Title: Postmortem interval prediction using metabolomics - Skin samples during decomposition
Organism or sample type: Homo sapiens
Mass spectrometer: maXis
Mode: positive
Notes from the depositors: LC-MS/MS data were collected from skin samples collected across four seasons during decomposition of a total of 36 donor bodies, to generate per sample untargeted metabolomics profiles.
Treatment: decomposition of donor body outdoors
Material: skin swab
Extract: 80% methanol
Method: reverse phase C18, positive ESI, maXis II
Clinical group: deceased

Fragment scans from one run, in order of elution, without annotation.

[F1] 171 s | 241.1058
83.0752 : 18
149.1009 : 14
161.1008 : 18
161.1265 : 15
163.0705 : 7
163.1161 : 18
164.0686 : 17
167.1242 : 20
176.1051 : 14
181.1241 : 14
185.1279 : 14
204.0428 : 6
207.0886 : 10
207.1339 : 15
222.0572 : 27
222.1491 : 3
223.1396 : 18
239.1355 : 10
241.1040 : 100

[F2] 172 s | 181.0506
95.0825 : 10
99.0461 : 8
142.0234 : 12
147.1086 : 10
181.0538 : 100

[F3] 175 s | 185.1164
96.0214 : 9
127.0699 : 7
167.0753 : 13
167.1168 : 7
185.1134 : 100

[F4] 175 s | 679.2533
101.0595 : 6
181.0544 : 7
187.1031 : 6
197.0655 : 6
210.0860 : 5
264.1345 : 5
279.1402 : 6
319.1284 : 4
336.9894 : 4
337.1070 : 80
338.0932 : 10
339.0914 : 7
343.1665 : 4
353.0750 : 6
355.1890 : 6
360.1741 : 7
363.1346 : 4
365.0473 : 7
365.1332 : 100
366.0936 : 4
366.1408 : 37
367.1680 : 5
367.2050 : 6
379.0493 : 6
386.8558 : 5
499.2045 : 4
515.2518 : 5
569.1349 : 5

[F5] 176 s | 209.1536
85.0584 : 12
99.0827 : 14
105.0327 : 19
109.0578 : 11
111.0821 : 15
119.0869 : 14
123.0773 : 14
125.0989 : 11
127.1204 : 19
131.0441 : 12
133.0666 : 11
149.0129 : 12
149.0607 : 37
151.0641 : 9
151.1086 : 15
167.0807 : 11
190.0804 : 9
191.1413 : 13
207.1066 : 18
209.1570 : 100

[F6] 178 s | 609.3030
267.1559 : 100
268.1623 : 19
295.1152 : 3
365.1335 : 10
366.1344 : 5
367.1806 : 6
367.2267 : 4

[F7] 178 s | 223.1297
99.0809 : 3
140.9950 : 2
145.0526 : 5
147.1210 : 7
181.0910 : 4
207.1289 : 6
218.0182 : 6
223.1289 : 100

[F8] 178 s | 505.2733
109.0986 : 9
110.1047 : 8
117.0969 : 13
121.0660 : 9
174.9459 : 8
176.1457 : 10
191.1438 : 10
193.1589 : 25
211.1603 : 36
212.1741 : 25
219.0647 : 8
219.1047 : 10
227.1293 : 13
227.1627 : 15
245.1298 : 12
260.9780 : 9
261.0987 : 12
261.1167 : 14
263.1281 : 9
267.1078 : 8
267.1562 : 100
268.1581 : 40
301.0966 : 8
337.0975 : 8
359.1468 : 8
373.1805 : 10
373.2305 : 14
443.2099 : 9

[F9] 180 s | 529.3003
172.1120 : 3
228.1275 : 4
233.0788 : 4
245.1371 : 5
246.1408 : 12
261.0973 : 5
263.1093 : 3
264.1337 : 4
267.0710 : 4
267.1559 : 100
268.1642 : 13
285.1261 : 17
286.1378 : 5
301.0939 : 4
365.1400 : 5

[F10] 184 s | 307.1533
131.0869 : 4
159.0786 : 4
167.0731 : 11
200.1529 : 8
210.0735 : 7
210.1104 : 5
221.9619 : 2
263.1335 : 3
290.1375 : 5
291.1684 : 8
305.1260 : 4
305.2564 : 3
307.1512 : 100

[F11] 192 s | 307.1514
93.0694 : 15
98.0505 : 12
125.0648 : 11
183.0627 : 14
213.1022 : 12
223.7529 : 4
228.0821 : 4
253.1317 : 6
289.1435 : 6
291.0903 : 9
291.1414 : 19
305.0929 : 6
305.1324 : 15
305.1623 : 13
307.1526 : 100

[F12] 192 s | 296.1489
95.0843 : 40
107.0413 : 60
121.0634 : 44
125.0963 : 44
131.0869 : 24
133.0632 : 80
151.1171 : 26
153.0098 : 34
153.1045 : 34
163.1419 : 22
165.0657 : 22
177.0835 : 57
178.9956 : 23
197.1337 : 25
201.1227 : 40
203.1372 : 34
211.1282 : 30
223.0751 : 22
253.0755 : 22
257.2032 : 21
257.2617 : 23
258.1571 : 26
259.1797 : 27
261.1102 : 21
266.1560 : 27
279.1505 : 32
294.1829 : 25
296.1485 : 100
